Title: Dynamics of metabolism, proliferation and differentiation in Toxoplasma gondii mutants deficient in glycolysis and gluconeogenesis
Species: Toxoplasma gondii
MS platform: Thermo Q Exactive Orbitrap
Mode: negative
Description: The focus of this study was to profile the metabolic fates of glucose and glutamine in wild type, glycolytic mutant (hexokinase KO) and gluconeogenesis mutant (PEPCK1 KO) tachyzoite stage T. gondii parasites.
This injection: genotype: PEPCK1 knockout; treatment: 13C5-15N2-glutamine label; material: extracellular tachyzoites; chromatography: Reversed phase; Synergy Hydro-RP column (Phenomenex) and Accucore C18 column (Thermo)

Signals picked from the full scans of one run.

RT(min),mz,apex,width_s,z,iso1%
12.25,145.086,4.8e5,406,-,-
12.26,199.075,4.3e5,7,-,-
12.26,126.880,4.2e5,119,-,-
12.28,391.118,4.0e5,5,1,23
12.31,152.977,4.9e5,304,-,-
12.38,367.225,3.4e6,4,1,19
12.38,389.207,1.7e6,4,1,22
12.38,127.039,7.0e5,2,-,-
12.38,663.505,4.3e5,3,-,-
12.38,331.249,3.9e7,4,1,20
12.38,399.236,4.1e6,5,1,21
12.38,467.224,9.5e5,5,1,23
12.38,461.207,8.2e5,5,1,21
12.38,431.173,4.8e5,4,1,27
12.38,685.487,4.5e5,3,1,40
12.38,457.195,4.3e5,5,1,22
12.39,529.194,3.5e5,5,1,23
12.41,322.129,1.2e6,9,1,18
12.41,127.039,8.7e5,164,-,-
12.53,305.118,6.7e5,4,1,22
12.53,429.080,5.2e5,4,1,29
12.53,146.960,3.6e5,298,-,-
12.70,310.931,5.7e5,348,1,7
12.74,684.381,4.1e5,5,1,32
12.78,221.800,4.0e5,6,-,-
12.80,157.871,2.4e6,80,-,-
12.86,393.100,6.4e5,5,-,-
12.86,352.137,4.5e5,5,-,-
12.86,309.170,4.1e5,4,-,-
12.86,361.163,8.3e6,5,1,20
12.86,236.105,3.6e6,5,-,-
12.86,429.150,1.9e6,5,-,-
12.86,423.133,1.4e6,5,1,22
12.86,220.146,1.4e6,5,1,9
12.86,339.181,8.2e5,4,1,17
12.86,491.121,7.9e5,5,1,20
12.86,419.122,7.0e5,5,-,-
12.86,378.192,4.4e5,4,1,27
12.86,378.153,4.4e5,4,-,-
12.86,327.160,3.9e5,5,1,22
12.86,677.328,3.7e5,3,-,-
12.87,293.176,8.9e7,5,1,20
12.87,329.152,5.8e6,4,1,21
12.87,221.154,2.5e6,5,1,15
12.87,609.340,1.3e6,3,1,41
12.87,353.131,8.2e5,4,1,19
12.87,587.359,4.1e6,3,1,39
12.87,351.134,2.4e6,5,-,-
12.87,407.168,6.5e5,4,1,17
12.88,237.108,5.3e5,5,-,-
12.88,430.154,3.9e5,6,1,20
12.89,497.138,4.2e5,5,-,-
12.90,543.257,1.1e6,5,1,28
12.90,236.141,4.2e5,6,-,-
13.03,134.864,4.7e6,97,-,-
13.07,158.977,7.9e5,618,-,-
13.08,103.039,8.3e5,101,-,-
13.27,336.221,6.6e5,4,-,-
13.27,309.170,1.9e6,5,1,20
13.30,350.103,6.2e5,5,1,23
13.33,131.070,3.5e5,377,-,-
13.37,193.086,2.4e6,6,1,12
13.37,221.800,5.0e5,7,-,-
13.37,225.795,3.9e5,7,-,-
13.39,512.299,2.3e6,5,1,25
13.40,502.271,3.8e5,6,1,22
13.44,569.273,5.3e5,5,1,27
13.48,470.195,4.2e5,5,-,-
13.48,421.155,2.6e6,5,1,22
13.48,448.174,3.7e5,5,1,17
13.49,431.184,4.1e6,5,1,23
13.49,499.171,7.2e5,5,1,25
13.49,283.133,3.7e5,4,1,18
13.51,248.960,5.5e5,398,-,-
13.54,223.797,6.6e5,6,-,-
13.60,135.970,4.6e5,128,-,-
13.62,143.070,4.3e5,354,-,-
13.66,450.262,5.9e5,5,1,23
13.68,159.868,5.5e5,113,-,-
13.68,135.970,4.2e5,4,-,-
13.68,512.299,9.5e5,7,1,30
13.71,239.128,5.6e6,5,1,14
13.71,195.138,7.6e5,5,1,11
13.72,307.116,4.3e5,5,-,-
13.78,322.129,1.5e6,2,1,18
13.78,214.071,1.3e6,4,-,-
13.80,393.242,3.5e5,7,1,20
13.82,241.144,2.0e6,5,-,-
13.85,538.315,1.1e6,5,1,31
13.91,129.054,4.8e5,438,-,-
13.92,293.176,3.3e6,5,1,20
13.92,350.237,3.7e6,4,1,19
13.93,418.224,4.1e5,4,1,21
14.06,315.254,7.1e5,4,-,-
14.07,221.800,3.8e5,7,-,-
14.07,155.873,4.0e6,113,-,-
14.07,157.871,3.1e6,108,-,-
14.08,538.315,6.7e5,6,1,28
14.09,407.186,3.5e5,4,1,32
14.09,194.081,7.1e6,4,1,10
